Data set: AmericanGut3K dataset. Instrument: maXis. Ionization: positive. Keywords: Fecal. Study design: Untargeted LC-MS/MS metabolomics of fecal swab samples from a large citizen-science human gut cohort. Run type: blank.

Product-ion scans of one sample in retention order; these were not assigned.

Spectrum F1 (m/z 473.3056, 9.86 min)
133.987 (93), 284.996 (37), 292.808 (37), 293.101 (68), 330.784 (49), 338.247 (51), 355.201 (42), 399.197 (56), 427.230 (44), 429.205 (68), 432.950 (65), 470.251 (58), 471.279 (70), 471.330 (999), 473.309 (406)

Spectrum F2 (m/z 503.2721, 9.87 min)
247.206 (238), 324.241 (214), 332.975 (262), 387.024 (321), 399.239 (571), 426.219 (297), 441.347 (369), 447.278 (297), 478.818 (333), 483.461 (262), 499.673 (285), 501.327 (999), 501.373 (464)

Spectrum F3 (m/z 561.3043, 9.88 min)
109.098 (28), 114.962 (25), 124.062 (22), 140.066 (24), 144.134 (22), 257.111 (23), 262.914 (33), 282.275 (55), 299.304 (23), 310.308 (48), 359.069 (29), 395.104 (22), 431.196 (31), 457.277 (40), 466.371 (22), 483.022 (26), 513.368 (23), 515.054 (22), 515.318 (90), 516.321 (24), 522.958 (25), 536.859 (34), 538.877 (23), 542.791 (30), 557.809 (22), 558.298 (37), 559.386 (999), 559.522 (257)

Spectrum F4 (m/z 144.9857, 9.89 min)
100.108 (48), 118.068 (43), 121.916 (45), 121.966 (999), 131.960 (116), 144.984 (145)

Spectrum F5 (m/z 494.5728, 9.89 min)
98.982 (28), 123.113 (28), 126.098 (39), 183.097 (55), 205.048 (28), 242.272 (51), 254.252 (54), 260.788 (29), 265.161 (43), 275.196 (46), 282.817 (30), 309.820 (30), 326.943 (30), 327.005 (30), 345.141 (32), 345.824 (41), 354.816 (55), 416.721 (52), 423.138 (50), 426.332 (41), 435.356 (54), 437.197 (55), 453.336 (51), 459.821 (40), 491.292 (37), 492.367 (43), 492.515 (75), 494.567 (999)

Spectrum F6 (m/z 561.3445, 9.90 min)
113.064 (45), 124.994 (31), 163.141 (30), 237.236 (31), 264.074 (37), 281.287 (59), 283.145 (33), 299.311 (31), 310.311 (107), 319.285 (31), 327.340 (51), 346.351 (39), 356.948 (39), 378.823 (42), 393.302 (33), 406.135 (33), 415.262 (37), 447.423 (44), 473.186 (53), 484.089 (37), 504.359 (28), 515.303 (90), 515.367 (45), 517.330 (72), 558.641 (48), 558.909 (33), 559.387 (999), 559.512 (355)

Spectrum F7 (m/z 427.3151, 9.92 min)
90.977 (624), 187.147 (531), 196.163 (718), 200.204 (843), 205.026 (937), 311.305 (749), 319.300 (812), 354.316 (749), 425.296 (874), 425.363 (999), 425.450 (624)

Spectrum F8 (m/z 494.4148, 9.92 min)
98.978 (485), 135.118 (571), 155.015 (514), 230.809 (542), 242.285 (628), 270.327 (885), 283.168 (714), 288.949 (656), 309.133 (599), 316.789 (628), 336.804 (571), 375.180 (656), 375.214 (714), 407.256 (885), 422.816 (685), 435.278 (599), 437.161 (542), 492.381 (485), 492.521 (571), 492.578 (999)

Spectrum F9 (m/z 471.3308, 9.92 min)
100.116 (46), 106.073 (48), 158.965 (42), 190.883 (50), 305.136 (35), 335.295 (44), 348.237 (67), 353.264 (37), 423.336 (62), 424.341 (56), 425.295 (35), 430.958 (35), 468.419 (69), 468.541 (35), 469.205 (40), 469.283 (65), 469.519 (40), 469.542 (44), 471.327 (999)

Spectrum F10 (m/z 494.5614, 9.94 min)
81.071 (48), 90.976 (57), 158.970 (166), 175.143 (64), 191.027 (57), 205.110 (75), 223.088 (64), 239.124 (50), 267.173 (39), 282.311 (57), 290.801 (43), 315.950 (107), 318.782 (41), 375.249 (57), 422.214 (41), 425.053 (64), 437.186 (46), 438.193 (41), 439.752 (57), 442.210 (43), 449.257 (75), 452.987 (48), 453.327 (48), 471.799 (48), 491.932 (52), 492.507 (41), 492.882 (41), 494.568 (999)

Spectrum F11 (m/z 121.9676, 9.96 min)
81.043 (68), 121.965 (999)

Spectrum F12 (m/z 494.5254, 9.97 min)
87.044 (677), 117.094 (338), 119.088 (223), 133.086 (198), 187.048 (165), 203.139 (363), 205.054 (256), 235.012 (223), 242.287 (330), 281.135 (173), 292.289 (223), 298.351 (248), 307.827 (165), 321.281 (182), 381.258 (173), 407.325 (157), 437.186 (198), 452.428 (281), 453.342 (223), 457.212 (198), 457.341 (157), 478.826 (182), 482.421 (149), 489.089 (157), 489.814 (157), 491.266 (149), 491.441 (149), 492.546 (999)

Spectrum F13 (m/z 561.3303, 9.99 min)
158.963 (53), 198.086 (44), 225.092 (33), 243.215 (50), 268.998 (40), 270.958 (44), 282.283 (176), 299.143 (36), 310.307 (128), 353.149 (45), 355.097 (44), 400.251 (36), 415.223 (39), 420.175 (33), 458.285 (76), 465.227 (31), 469.300 (34), 469.329 (50), 513.259 (54), 517.308 (33), 517.344 (51), 541.362 (37), 555.973 (33), 558.485 (36), 558.939 (44), 559.380 (769), 559.517 (390), 561.329 (999)

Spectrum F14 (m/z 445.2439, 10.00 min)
80.949 (18), 89.059 (36), 90.975 (34), 111.115 (25), 128.106 (33), 355.204 (21), 382.227 (30), 399.229 (95), 400.242 (38), 429.349 (24), 442.366 (18), 443.299 (70), 443.336 (67), 443.395 (20), 445.242 (999)

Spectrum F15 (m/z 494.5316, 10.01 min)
86.102 (756), 131.083 (459), 133.007 (486), 155.014 (594), 158.967 (621), 179.093 (810), 242.290 (729), 246.798 (513), 270.026 (621), 283.017 (756), 283.179 (999), 284.811 (567), 285.238 (459), 327.871 (459), 358.943 (594), 359.324 (513), 361.817 (783), 388.018 (513), 406.324 (594), 409.108 (540), 450.980 (621), 476.836 (513), 491.263 (945), 492.274 (675), 492.537 (756)

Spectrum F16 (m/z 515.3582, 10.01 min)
127.150 (61), 134.090 (59), 233.076 (59), 308.802 (54), 318.792 (52), 333.218 (79), 344.697 (101), 350.025 (74), 380.962 (44), 391.741 (86), 411.277 (47), 428.325 (42), 445.994 (56), 469.318 (59), 469.349 (54), 473.007 (39), 493.978 (44), 512.510 (140), 513.271 (108), 513.389 (52), 513.526 (71), 515.350 (999)

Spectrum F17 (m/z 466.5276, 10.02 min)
85.099 (560), 89.060 (682), 135.090 (829), 141.981 (414), 149.043 (682), 177.074 (658), 206.212 (829), 208.059 (463), 237.115 (999), 247.070 (755), 302.052 (512), 341.214 (609), 379.305 (463), 464.512 (902)

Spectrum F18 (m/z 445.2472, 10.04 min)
115.967 (52), 140.066 (25), 158.129 (49), 162.996 (40), 184.890 (31), 190.967 (21), 193.085 (23), 203.129 (48), 216.917 (23), 217.084 (26), 236.989 (38), 326.098 (29), 342.781 (31), 343.017 (60), 356.074 (34), 399.241 (143), 400.237 (26), 401.993 (29), 404.984 (23), 406.994 (35), 418.344 (29), 442.369 (41), 443.301 (115), 443.340 (201), 443.497 (39), 445.245 (999)

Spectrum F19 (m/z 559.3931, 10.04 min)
78.901 (135), 80.953 (86), 87.043 (357), 133.088 (56), 134.108 (65), 169.048 (54), 203.129 (56), 226.953 (51), 323.191 (54), 383.792 (58), 394.232 (37), 419.177 (51), 457.284 (61), 486.727 (63), 500.377 (49), 503.270 (61), 513.256 (68), 515.256 (44), 515.331 (100), 516.971 (51), 518.982 (47), 536.798 (51), 556.252 (40), 556.375 (119), 557.235 (54), 557.366 (42), 559.388 (999)

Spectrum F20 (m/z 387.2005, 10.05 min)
175.132 (31), 200.951 (33), 231.738 (50), 319.128 (39), 324.973 (55), 341.193 (195), 341.416 (48), 343.196 (46), 384.931 (36), 385.180 (53), 385.210 (86), 385.256 (159), 385.291 (159), 387.201 (999)

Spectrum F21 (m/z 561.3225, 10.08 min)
99.081 (33), 195.082 (27), 195.174 (27), 226.959 (24), 228.098 (32), 253.004 (29), 254.986 (46), 256.260 (29), 281.114 (24), 282.280 (183), 319.221 (26), 349.172 (32), 393.008 (38), 463.196 (39), 496.931 (26), 515.280 (32), 515.326 (84), 517.323 (27), 531.353 (25), 538.385 (25), 541.403 (29), 558.451 (61), 559.211 (26), 559.380 (706), 559.522 (358), 559.575 (64), 559.753 (34), 561.325 (999)

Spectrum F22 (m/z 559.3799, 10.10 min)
80.947 (25), 87.044 (132), 124.087 (37), 162.992 (32), 222.144 (28), 222.978 (36), 270.037 (55), 285.123 (40), 322.250 (32), 336.327 (28), 353.228 (25), 391.196 (28), 391.865 (23), 394.124 (43), 400.244 (29), 421.243 (29), 443.321 (33), 513.350 (46), 515.293 (25), 536.359 (37), 556.323 (28), 556.359 (61), 556.414 (63), 557.378 (76), 557.489 (28), 557.524 (29), 557.580 (28), 559.378 (999)

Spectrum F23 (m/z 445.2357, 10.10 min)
109.037 (47), 206.953 (49), 226.117 (25), 227.065 (39), 281.113 (30), 304.958 (31), 319.678 (46), 360.003 (27), 399.236 (65), 400.240 (42), 404.930 (22), 442.367 (37), 443.290 (153), 443.337 (210), 443.448 (29), 445.242 (999)

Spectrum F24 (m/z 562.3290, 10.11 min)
87.044 (43), 181.801 (74), 190.897 (47), 226.951 (60), 281.295 (64), 282.280 (74), 283.297 (45), 298.897 (51), 310.310 (270), 327.341 (93), 457.277 (223), 458.280 (47), 499.040 (60), 503.313 (89), 507.339 (51), 515.321 (142), 526.461 (47), 559.227 (45), 559.313 (95), 559.383 (999), 559.462 (60), 559.518 (257), 559.868 (119), 559.997 (45), 560.381 (534), 560.445 (68), 560.514 (400), 562.330 (490)

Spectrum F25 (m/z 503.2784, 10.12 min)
106.952 (29), 122.070 (31), 173.105 (25), 199.978 (29), 200.065 (21), 216.918 (20), 309.088 (26), 325.849 (26), 335.966 (24), 336.988 (23), 341.183 (23), 365.255 (21), 367.248 (31), 381.155 (20), 387.305 (33), 399.223 (35), 400.225 (24), 437.211 (29), 457.271 (28), 460.994 (26), 485.351 (24), 500.366 (40), 501.017 (25), 501.303 (49), 501.338 (51), 501.379 (86), 501.474 (20), 503.284 (999)

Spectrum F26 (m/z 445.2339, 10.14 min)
133.080 (108), 162.907 (97), 277.205 (206), 307.152 (131), 342.193 (114), 354.241 (114), 359.039 (240), 371.228 (251), 374.244 (97), 385.195 (114), 399.231 (645), 402.973 (154), 428.123 (108), 428.991 (154), 443.330 (999), 443.413 (194)

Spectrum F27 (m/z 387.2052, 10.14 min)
163.036 (207), 221.941 (284), 243.895 (258), 296.200 (198), 304.983 (215), 315.181 (181), 325.136 (172), 341.193 (379), 357.288 (146), 385.211 (138), 385.255 (999)

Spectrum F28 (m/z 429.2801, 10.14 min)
90.975 (48), 103.047 (45), 158.961 (48), 165.088 (41), 193.081 (76), 203.108 (65), 219.126 (60), 226.948 (96), 263.139 (60), 316.958 (43), 427.303 (999), 429.282 (483)

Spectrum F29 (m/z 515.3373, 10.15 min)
138.905 (434), 166.064 (586), 256.268 (956), 257.268 (347), 279.150 (564), 283.268 (543), 290.960 (347), 321.241 (347), 345.239 (412), 353.236 (456), 381.266 (630), 400.993 (347), 413.269 (391), 474.959 (412), 512.514 (391), 513.288 (434), 513.332 (999), 513.377 (782), 513.503 (651)

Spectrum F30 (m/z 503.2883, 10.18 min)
218.993 (30), 282.168 (41), 307.194 (28), 333.009 (30), 368.800 (45), 368.987 (24), 398.960 (34), 399.234 (31), 427.259 (25), 431.377 (25), 437.193 (29), 438.161 (42), 440.990 (33), 441.204 (28), 447.240 (24), 457.269 (59), 462.079 (33), 463.813 (21), 500.308 (25), 500.362 (26), 500.957 (25), 501.219 (25), 501.372 (85), 501.543 (29), 503.284 (999)

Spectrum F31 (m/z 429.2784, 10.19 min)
90.975 (55), 160.034 (58), 177.093 (77), 224.018 (86), 229.237 (55), 265.146 (70), 311.289 (55), 313.193 (55), 336.326 (58), 415.260 (113), 425.506 (83), 427.309 (938), 429.282 (999)

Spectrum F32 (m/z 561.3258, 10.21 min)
98.982 (49), 158.967 (45), 226.947 (28), 282.278 (129), 299.295 (42), 305.168 (25), 310.305 (31), 357.196 (29), 360.989 (33), 361.162 (35), 372.079 (28), 457.278 (40), 478.965 (24), 515.314 (45), 516.954 (26), 517.007 (25), 517.813 (57), 518.182 (40), 518.824 (39), 536.367 (32), 558.355 (39), 559.384 (693), 559.514 (337), 561.327 (999)

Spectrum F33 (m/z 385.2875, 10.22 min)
80.945 (266), 82.945 (360), 191.068 (400), 207.137 (226), 235.124 (280), 239.244 (253), 283.156 (320), 295.188 (360), 329.145 (240), 338.346 (733), 341.163 (413), 342.196 (306), 366.174 (293), 371.236 (413), 383.221 (280), 383.281 (999)

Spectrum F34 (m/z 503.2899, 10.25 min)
118.972 (366), 175.000 (239), 184.891 (281), 260.235 (380), 313.281 (450), 319.219 (563), 335.219 (295), 379.211 (506), 425.319 (281), 437.182 (366), 448.231 (309), 453.976 (239), 457.130 (408), 457.286 (577), 501.303 (323), 501.338 (999)

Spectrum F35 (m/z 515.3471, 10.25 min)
89.064 (999), 90.979 (552), 136.042 (552), 182.152 (473), 190.000 (447), 208.914 (552), 216.922 (420), 257.268 (473), 291.829 (526), 348.920 (894), 375.173 (526), 427.262 (605), 469.276 (841), 512.506 (631), 512.983 (657), 513.264 (578), 513.342 (526)

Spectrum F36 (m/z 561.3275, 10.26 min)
189.166 (55), 221.143 (36), 222.967 (45), 282.280 (69), 283.146 (48), 284.283 (48), 287.143 (54), 325.238 (71), 393.966 (40), 395.199 (62), 433.013 (41), 437.181 (40), 445.241 (43), 446.817 (48), 457.267 (40), 503.331 (38), 515.334 (112), 516.321 (64), 518.340 (45), 535.520 (38), 536.369 (52), 540.998 (45), 558.371 (40), 559.270 (47), 559.321 (60), 559.383 (997), 559.522 (401), 561.331 (999)

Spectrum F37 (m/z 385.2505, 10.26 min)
80.945 (123), 165.066 (130), 172.176 (89), 192.075 (97), 283.142 (108), 309.115 (63), 322.302 (71), 339.234 (59), 339.347 (89), 341.071 (126), 341.189 (252), 342.211 (67), 349.337 (100), 383.172 (67), 383.275 (999), 383.325 (89)

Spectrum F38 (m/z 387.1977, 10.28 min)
127.061 (38), 147.003 (35), 153.087 (41), 175.093 (27), 190.913 (66), 217.818 (43), 313.223 (24), 318.999 (44), 321.097 (29), 341.191 (81), 350.373 (31), 376.852 (29), 385.255 (171), 385.293 (69), 387.201 (999)

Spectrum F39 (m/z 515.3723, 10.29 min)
84.042 (552), 85.100 (574), 182.080 (425), 183.136 (510), 205.092 (637), 242.846 (446), 251.028 (701), 280.194 (722), 302.802 (489), 318.996 (574), 329.004 (404), 344.988 (340), 354.811 (404), 380.964 (552), 382.123 (361), 426.957 (595), 428.275 (383), 447.286 (744), 469.317 (999), 473.578 (595), 475.000 (404), 493.837 (340), 501.749 (871), 512.256 (340), 512.392 (404), 513.333 (786), 513.391 (595)

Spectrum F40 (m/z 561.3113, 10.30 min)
90.975 (48), 144.855 (51), 147.086 (71), 173.119 (37), 183.069 (46), 190.905 (50), 201.047 (38), 201.219 (46), 237.141 (38), 240.977 (56), 277.066 (33), 282.279 (48), 299.144 (40), 311.961 (58), 395.144 (35), 396.990 (35), 457.274 (56), 473.264 (66), 480.830 (37), 494.008 (51), 515.268 (35), 515.321 (178), 516.323 (40), 558.370 (45), 558.603 (38), 559.305 (40), 559.380 (999), 559.519 (639)

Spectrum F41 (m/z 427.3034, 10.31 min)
90.978 (41), 134.999 (74), 212.203 (59), 213.090 (57), 215.059 (33), 233.249 (51), 259.088 (45), 263.015 (49), 274.256 (61), 280.958 (51), 285.240 (74), 357.007 (39), 362.950 (47), 381.196 (43), 425.512 (61), 427.304 (999)

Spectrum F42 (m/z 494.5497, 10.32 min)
87.042 (821), 119.083 (311), 145.085 (355), 158.962 (999), 166.088 (311), 175.144 (300), 239.152 (244), 242.254 (322), 256.275 (244), 272.095 (233), 309.812 (244), 325.817 (233), 327.052 (333), 343.706 (300), 352.053 (222), 383.268 (255), 437.201 (278), 438.127 (244), 438.182 (289), 447.207 (255), 453.009 (278), 454.961 (266), 465.399 (255), 475.845 (322), 476.874 (222), 490.531 (233), 490.841 (233), 492.017 (333)

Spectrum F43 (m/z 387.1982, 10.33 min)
184.895 (30), 203.027 (37), 217.089 (64), 223.066 (30), 240.272 (54), 241.099 (42), 283.111 (48), 283.150 (33), 299.148 (49), 318.180 (34), 323.319 (39), 341.190 (155), 385.024 (34), 385.182 (42), 385.214 (36), 385.257 (164), 387.200 (999)

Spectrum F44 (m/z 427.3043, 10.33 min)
139.041 (82), 142.099 (59), 425.203 (73), 425.260 (68), 425.320 (53), 425.358 (56), 427.303 (999)

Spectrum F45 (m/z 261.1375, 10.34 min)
90.972 (722), 158.967 (999), 177.183 (971), 216.035 (777)

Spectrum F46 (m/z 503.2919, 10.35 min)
91.051 (252), 126.166 (373), 162.081 (272), 174.114 (303), 189.163 (182), 197.100 (383), 206.873 (232), 207.013 (252), 302.133 (212), 333.189 (161), 366.962 (182), 369.217 (202), 388.991 (393), 399.204 (242), 399.235 (494), 411.269 (242), 418.959 (292), 433.220 (272), 437.021 (282), 457.303 (353), 458.286 (474), 460.967 (282), 470.468 (323), 485.026 (182), 500.053 (202), 501.311 (918), 501.380 (999)

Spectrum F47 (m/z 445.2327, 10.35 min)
123.108 (129), 140.073 (108), 177.076 (242), 190.901 (103), 192.080 (165), 207.067 (144), 208.889 (98), 225.050 (118), 303.153 (118), 310.673 (108), 352.665 (129), 354.185 (118), 390.689 (165), 391.215 (149), 392.224 (129), 399.202 (103), 399.236 (551), 400.242 (98), 401.241 (118), 401.714 (154), 426.299 (98), 443.336 (999)

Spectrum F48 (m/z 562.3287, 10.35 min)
139.034 (69), 158.966 (44), 222.978 (58), 262.988 (58), 264.087 (54), 282.280 (100), 286.122 (50), 310.309 (40), 384.016 (46), 387.171 (44), 399.221 (62), 429.181 (54), 436.977 (46), 457.277 (92), 458.276 (121), 473.267 (48), 479.233 (40), 497.175 (48), 515.244 (48), 515.322 (90), 522.958 (56), 559.385 (999), 559.520 (634), 559.865 (58), 560.385 (538), 560.477 (77), 560.521 (421), 562.326 (375)

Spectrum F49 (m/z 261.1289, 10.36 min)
90.974 (999), 245.155 (370)

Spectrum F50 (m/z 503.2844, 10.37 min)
82.949 (48), 87.041 (41), 133.087 (32), 265.221 (45), 342.227 (48), 376.264 (41), 392.424 (31), 399.242 (60), 400.234 (69), 415.226 (32), 436.964 (31), 437.200 (26), 457.286 (80), 458.268 (32), 478.772 (41), 486.346 (28), 492.580 (29), 501.190 (75), 501.346 (111), 503.283 (999)

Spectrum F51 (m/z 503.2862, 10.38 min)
137.062 (31), 215.089 (56), 233.914 (35), 437.200 (101), 438.184 (30), 442.156 (48), 445.232 (28), 457.273 (71), 458.275 (87), 458.909 (43), 459.225 (35), 461.111 (45), 489.409 (26), 500.384 (46), 501.002 (35), 501.325 (150), 503.283 (999)
